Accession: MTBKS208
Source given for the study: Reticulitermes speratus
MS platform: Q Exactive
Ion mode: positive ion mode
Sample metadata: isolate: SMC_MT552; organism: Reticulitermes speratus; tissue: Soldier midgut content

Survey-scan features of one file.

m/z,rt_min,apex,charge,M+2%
289.063,25.43,2.2e4,-,-
731.384,25.47,4.8e4,-,-
350.342,25.47,3.6e4,-,-
676.298,25.47,2.4e4,-,-
715.410,25.49,4.3e4,1,-
675.418,25.49,4.2e4,-,-
387.952,25.49,2.3e4,-,-
712.434,25.52,6.8e4,1,-
254.212,25.52,2.2e4,-,-
273.185,25.55,2.6e4,-,-
431.239,25.55,2.5e4,-,-
318.227,25.55,2.5e4,-,-
226.952,25.55,2.5e4,-,-
691.413,25.58,4.1e4,-,-
833.241,25.58,2.4e4,-,-
312.326,25.62,1.1e5,1,-
552.484,25.62,4.0e4,-,-
516.426,25.65,8.1e4,1,-
401.764,25.65,3.1e4,-,-
254.284,25.65,2.7e4,-,-
550.197,25.65,2.5e4,-,-
478.426,25.67,8.4e4,-,-
464.374,25.67,4.7e4,-,-
727.454,25.67,4.3e4,-,-
456.327,25.67,3.2e4,-,-
355.285,25.67,2.8e4,-,-
295.149,25.67,2.8e4,-,-
828.515,25.67,2.7e4,-,-
289.237,25.67,2.2e4,-,-
263.237,25.67,2.2e4,-,-
302.196,25.67,2.2e4,-,-
423.252,25.70,5.5e4,-,-
265.138,25.70,5.3e4,-,-
480.301,25.70,3.8e4,-,-
617.280,25.70,3.4e4,-,-
658.511,25.70,3.3e4,-,-
318.153,25.70,2.6e4,-,-
246.170,25.70,2.4e4,-,-
433.214,25.70,2.2e4,-,-
442.301,25.73,4.6e4,-,-
